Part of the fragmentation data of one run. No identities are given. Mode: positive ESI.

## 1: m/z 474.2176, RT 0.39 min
Mz = { 86.096,87.056,87.099,116.031,122.026,127.038,129.053,129.103,130.050,132.101,133.060,133.105,134.059,135.042,136.061,137.056,139.039,145.028,147.073,147.109,152.056,163.038,164.042,165.054,169.132,175.118,181.049,195.010,201.124,229.114,240.030,288.201,313.090 };
RelativeIntensity = { 14,1,1,1,3,1,1,4,2,35,14,2,1,3,2,1,4,5,2,1,2,100,9,1,1,2,1,4,2,1,1,3,1 };

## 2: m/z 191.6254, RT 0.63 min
Mz = { 82.053,83.063,86.096,93.045,95.059,110.070,111.076,128.047,135.042,156.076 };
RelativeIntensity = { 4,3,13,9,7,100,4,4,3,25 };

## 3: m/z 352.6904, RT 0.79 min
Mz = { 82.065,84.041,84.081,86.095,104.052,110.071,117.032,120.079,123.042,127.085,129.101,130.051,130.105,135.042,136.076,145.027,146.058,147.076,159.082,163.038,164.040,165.058,167.080,170.058,175.090,175.115,184.106,201.070,208.108,209.091,210.103,222.113,224.170,226.117,243.142,270.172 };
RelativeIntensity = { 4,3,16,3,4,5,7,4,3,31,25,6,6,18,5,15,3,11,4,100,6,3,3,6,5,3,9,5,5,21,3,5,3,11,9,3 };

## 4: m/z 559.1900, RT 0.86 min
Mz = { 132.080,144.079,146.059,147.062,159.090,163.037,188.069,189.073,190.075,205.096,206.099 };
RelativeIntensity = { 2,2,11,1,4,1,100,13,1,30,4 };

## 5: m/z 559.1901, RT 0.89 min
Mz = { 132.079,144.080,146.059,147.062,159.090,163.038,188.069,189.073,190.075,205.096,206.099 };
RelativeIntensity = { 2,2,11,1,4,1,100,13,1,27,4 };

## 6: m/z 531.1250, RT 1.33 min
Mz = { 99.054,116.033,127.048,129.099,130.050,145.059,146.060,147.055,160.005,163.038,173.124,177.032,179.014,185.093,192.993,195.009,196.013,201.084,201.122,207.008,208.042,219.013,220.010,222.112,236.036,237.022,264.030,265.031,266.027,279.169,293.187,294.184,297.057,322.037,333.198,529.300 };
RelativeIntensity = { 3,3,4,2,8,100,4,2,3,3,2,2,8,2,3,48,5,3,3,9,4,2,2,5,13,3,40,7,3,5,4,3,4,3,2,3 };

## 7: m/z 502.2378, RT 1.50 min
Mz = { 112.110,119.047,123.042,124.041,129.099,129.136,130.118,137.059,144.078,145.082,147.042,148.046,165.054,167.109,184.135,203.222,217.094,222.110,223.113,239.138,258.146,266.161,293.101,293.142,293.183,294.185,310.211,350.234,367.268,368.269,499.139 };
RelativeIntensity = { 4,3,41,2,3,11,2,3,7,2,100,10,7,2,5,3,3,82,14,2,5,26,9,2,47,12,7,3,18,3,2 };

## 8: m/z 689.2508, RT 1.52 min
Mz = { 130.046,143.074,144.079,145.082,147.041,163.032,173.107,217.095,218.097,222.110,293.098,293.180,455.239,531.321 };
RelativeIntensity = { 2,2,97,12,7,2,3,100,11,4,2,6,6,2 };

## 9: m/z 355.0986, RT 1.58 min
Mz = { 107.049,110.068,123.041,135.043,136.079,145.028,163.037,164.040,165.050,216.097,222.113,226.086,229.093,243.112,257.087,271.106,272.094,299.100 };
RelativeIntensity = { 2,5,3,15,3,14,100,10,3,3,3,2,4,5,3,13,4,3 };

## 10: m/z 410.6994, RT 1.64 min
Mz = { 84.042,98.978,120.080,129.101,136.075,143.000,157.107,169.097,201.004,218.029,219.018,219.076,237.025,271.058,272.060 };
RelativeIntensity = { 6,7,12,7,13,5,5,5,10,5,7,12,10,100,26 };

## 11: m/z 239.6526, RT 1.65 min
Mz = { 84.080,85.083,86.095,91.052,93.068,95.049,102.089,103.053,104.054,111.088,118.059,120.079,121.083,129.100,130.085,130.105,147.114,201.122,218.150 };
RelativeIntensity = { 27,2,3,3,3,2,2,35,3,1,1,100,7,23,2,2,2,7,5 };

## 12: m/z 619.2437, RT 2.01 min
Mz = { 72.080,129.136,163.037,164.041,166.084,177.052,222.111,263.135,265.151,266.155,289.939,291.166,291.933,293.183,294.188,331.952,351.957,353.954,367.268,368.269,373.961,393.966,395.965,413.973,415.968,455.983,457.976,475.988,477.985,478.983,529.297,530.299,531.304,540.001,541.003,558.011 };
RelativeIntensity = { 4,7,96,9,12,10,12,3,57,9,5,4,3,19,3,9,8,5,27,6,4,19,4,16,16,16,5,22,36,4,42,13,5,100,8,34 };

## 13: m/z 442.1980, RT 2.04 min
Mz = { 112.109,117.030,123.042,129.138,130.141,135.041,145.027,146.029,163.037,164.040,165.053,220.094,222.109,223.114,257.143,265.152,266.160,291.166,292.163,293.182,294.186,348.228,367.266,368.272,369.279 };
RelativeIntensity = { 7,2,8,13,1,6,7,2,100,9,3,4,24,3,1,5,2,4,1,20,5,1,20,5,1 };

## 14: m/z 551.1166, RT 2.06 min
Mz = { 117.030,135.042,142.998,145.026,163.036,164.041,165.045,185.009,213.006,221.037,231.015,237.003,249.027,255.014,267.034,273.024,317.055,323.043,325.048,341.048,351.041,359.062,361.040,365.054,369.046,374.073,375.033,387.054,393.044,394.051,405.067,411.055,412.059,429.067,430.070,447.080 };
RelativeIntensity = { 2,6,2,7,100,10,1,1,2,1,3,2,3,1,1,5,2,2,2,2,1,2,2,1,2,4,2,4,5,1,5,14,3,13,5,3 };

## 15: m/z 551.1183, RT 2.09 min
Mz = { 117.031,135.040,143.000,145.025,163.037,164.038,170.996,185.008,187.024,231.014,237.003,249.024,255.013,273.025,323.041,341.049,343.027,349.060,351.034,352.042,361.041,367.036,369.045,374.075,375.042,387.059,393.042,394.045,405.066,411.056,412.060,413.062,423.075,429.066,430.068,447.079 };
RelativeIntensity = { 1,6,1,5,100,11,1,1,1,4,2,3,2,5,3,2,1,2,1,1,3,1,1,3,1,3,7,1,4,14,2,1,1,13,3,2 };

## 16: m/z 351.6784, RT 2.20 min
Mz = { 89.038,107.047,110.069,117.031,129.063,129.101,135.042,136.074,137.077,145.026,156.074,163.036,164.039,193.046,207.110,235.104 };
RelativeIntensity = { 1,1,3,6,1,1,18,10,1,15,7,100,3,1,1,1 };

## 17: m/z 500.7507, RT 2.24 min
Mz = { 70.064,86.095,112.085,115.083,116.069,120.079,121.081,129.099,130.048,136.079,147.074,155.079,156.077,158.091,163.038,175.116,177.053,183.075,187.106,190.095,191.116,222.109,241.128,262.147,263.133,270.176,271.174,280.163,287.144,305.156,306.162,322.181,330.141,376.196,462.227,499.138 };
RelativeIntensity = { 4,3,6,7,9,100,4,9,4,3,5,9,3,23,10,36,5,4,8,21,5,23,4,3,3,3,3,3,4,32,4,6,5,3,4,8 };

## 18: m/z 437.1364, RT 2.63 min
Mz = { 84.079,86.095,107.047,108.051,110.068,120.079,129.100,130.046,136.072,139.036,140.039,145.062,149.056,150.061,151.034,161.056,163.035,163.072,169.046,173.056,181.046,189.087,191.067,192.070,233.077,257.076,275.086,276.089 };
RelativeIntensity = { 2,1,14,2,1,2,3,1,1,100,7,4,26,3,1,1,2,2,3,2,2,1,17,2,3,3,29,5 };

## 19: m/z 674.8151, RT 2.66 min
Mz = { 129.099,136.072,137.075,147.041,175.116,191.078,197.125,202.078,203.064,233.087,234.090,243.059,250.113,261.083,271.054,278.107,279.111,299.094,317.103,320.119,354.205,357.194,365.136,371.232,391.154,414.229,416.167,462.154,463.140,480.162,529.298,551.236,579.227,616.329,666.306,674.814 };
RelativeIntensity = { 7,100,9,7,16,8,6,16,6,35,6,9,13,21,10,44,8,6,18,8,17,6,10,22,6,6,7,8,22,28,10,12,8,9,9,16 };

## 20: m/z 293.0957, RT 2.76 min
Mz = { 84.079,86.094,91.052,103.053,110.070,112.085,114.091,115.083,117.031,119.047,120.051,120.078,129.099,130.083,131.115,133.046,135.040,136.072,145.027,147.041,147.109,148.044,151.024,153.016,154.020,155.018,157.104,159.091,163.035,164.036,185.099,215.069,216.070,217.071,245.068,253.157 };
RelativeIntensity = { 11,4,3,2,3,3,3,2,6,26,2,13,7,2,2,2,6,2,6,100,2,7,2,4,2,4,2,1,22,2,2,2,1,5,2,2 };

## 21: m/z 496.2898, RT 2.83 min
Mz = { 84.078,86.094,102.053,110.068,112.083,115.084,120.078,129.099,130.083,136.072,147.109,154.156,159.073,171.106,173.123,177.051,178.054,187.068,226.151,251.107,260.192,269.117,275.144,296.160,326.138,343.164,352.699,353.200,428.252,439.219,456.247,457.247,478.233,479.233,489.195,496.289 };
RelativeIntensity = { 37,100,10,22,15,20,38,97,71,55,61,16,13,13,10,24,10,41,10,11,23,13,13,39,42,35,58,21,19,14,72,15,22,11,12,50 };

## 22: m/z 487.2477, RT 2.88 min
Mz = { 72.079,86.095,101.068,110.069,111.041,115.082,119.045,120.077,128.103,129.098,136.072,137.076,143.077,147.040,148.044,155.079,156.073,163.033,173.124,174.127,175.035,200.097,201.119,207.060,207.108,213.084,235.102,243.138,269.156,271.132,292.122,293.095,294.100,340.193,363.157,406.200 };
RelativeIntensity = { 3,3,3,8,3,3,4,3,5,10,22,3,4,100,9,3,22,4,37,4,3,7,9,5,3,4,3,3,5,3,4,33,3,4,3,3 };

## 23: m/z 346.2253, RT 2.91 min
Mz = { 70.065,84.042,84.079,86.094,101.068,103.051,110.069,113.067,120.077,121.081,123.044,124.108,126.125,129.060,129.099,130.083,132.075,136.070,142.119,143.113,147.041,147.113,149.054,155.076,156.072,159.089,166.082,170.053,175.114,183.147,186.120,187.140,188.144,191.118,209.097,254.151 };
RelativeIntensity = { 4,10,15,34,8,5,15,4,100,5,4,4,4,4,49,4,7,12,16,10,6,4,5,27,13,7,30,5,5,5,6,58,9,5,4,6 };

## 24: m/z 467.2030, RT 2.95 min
Mz = { 70.063,72.079,84.079,86.094,110.068,120.077,127.083,129.098,136.072,141.098,142.082,143.083,147.075,162.088,163.034,166.082,167.085,169.093,170.076,175.115,177.051,183.107,187.103,188.106,199.102,207.108,208.109,215.097,216.098,220.090,227.098,235.102,253.111,254.114,284.118,302.128 };
RelativeIntensity = { 2,4,2,3,3,18,6,10,6,2,14,2,1,2,3,41,4,7,2,2,2,2,100,9,2,11,2,12,1,2,2,5,25,3,2,2 };

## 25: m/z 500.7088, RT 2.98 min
Mz = { 84.042,86.095,110.068,112.035,123.040,124.044,129.098,129.135,130.046,136.071,141.098,155.077,155.115,165.051,169.092,170.095,179.011,180.014,195.007,199.175,221.021,222.107,223.109,254.079,278.078,282.175,293.179,294.142,294.182,325.151,349.148,367.262,376.164,376.665,463.194,463.694 };
RelativeIntensity = { 5,7,4,4,52,5,9,5,20,11,16,4,3,11,37,4,37,5,5,4,6,100,15,4,8,18,50,5,10,4,8,5,9,4,15,8 };

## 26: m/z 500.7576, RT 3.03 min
Mz = { 86.094,110.068,129.099,130.062,132.077,136.071,141.098,145.025,157.129,158.088,159.087,160.090,170.055,171.058,175.114,177.050,185.122,186.082,199.081,227.075,229.088,243.140,244.101,257.118,257.154,270.118,300.122,300.159,314.174,323.104,371.195,400.187,400.689,428.216,445.242,485.234 };
RelativeIntensity = { 10,5,11,15,14,5,5,4,31,8,100,13,29,4,13,25,4,10,5,7,8,4,9,6,6,5,4,5,4,8,6,13,7,9,5,4 };

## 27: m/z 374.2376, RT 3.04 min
Mz = { 70.064,84.078,86.094,110.069,112.084,115.083,120.077,129.098,130.101,132.098,136.072,140.077,152.139,157.103,191.113,200.133,215.133,217.128,242.120,244.139,245.123,259.149,260.151,276.176,277.181,286.180,287.143,294.695,299.686,303.185,304.170,308.691,330.184,347.211,348.214,357.192 };
RelativeIntensity = { 8,35,37,7,28,5,34,81,7,11,5,12,9,24,7,7,7,30,5,9,11,100,17,43,6,6,17,11,7,5,25,11,7,50,9,5 };

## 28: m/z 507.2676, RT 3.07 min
Mz = { 70.064,72.079,84.042,84.078,86.094,102.052,110.068,120.078,129.098,130.101,136.072,155.076,156.073,165.050,169.092,169.129,175.114,177.050,178.052,183.108,183.143,185.125,197.124,198.119,199.103,201.119,212.097,216.129,219.145,240.127,241.122,247.138,345.171,427.219,430.255,458.250 };
RelativeIntensity = { 9,12,6,34,25,6,17,17,100,9,33,7,16,7,6,9,7,6,6,21,7,8,12,6,6,10,14,12,7,10,7,7,10,8,9,8 };

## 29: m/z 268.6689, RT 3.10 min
Mz = { 84.079,85.081,86.094,91.052,92.055,101.104,107.046,108.077,109.062,110.068,111.088,118.062,119.046,120.049,120.077,127.084,129.099,130.101,132.099,136.072,137.075,141.099,147.040,148.044,152.139,155.077,179.151,195.142,197.160,198.163,214.189,224.172,225.161,240.163,242.184,247.137 };
RelativeIntensity = { 49,3,12,41,4,2,9,1,2,4,2,2,47,3,1,1,54,4,2,100,7,2,20,2,11,3,2,2,9,1,1,6,1,2,1,2 };

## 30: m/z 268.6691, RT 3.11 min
Mz = { 84.078,85.082,86.094,91.052,101.106,107.046,109.063,110.067,111.089,113.105,118.062,119.045,120.048,120.077,121.062,126.120,129.071,129.098,130.101,136.072,137.075,139.081,147.039,152.139,155.077,170.070,179.152,195.145,197.161,204.070,214.191,224.171,225.158,240.160,242.182,247.137 };
RelativeIntensity = { 59,3,13,49,2,6,2,5,3,2,7,46,5,3,1,1,2,60,5,100,8,2,20,12,3,2,2,2,12,2,1,5,2,2,2,1 };

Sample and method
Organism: Solanum tuberosum
Acquired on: maXis
Preparation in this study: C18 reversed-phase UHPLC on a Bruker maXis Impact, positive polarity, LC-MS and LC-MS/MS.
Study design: Metabolite profiling of potato samples, probably covering several varieties or preparations with three replicates each. The runs include blanks and standard mixes.
Method: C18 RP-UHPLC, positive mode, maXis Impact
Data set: Food potato 2018
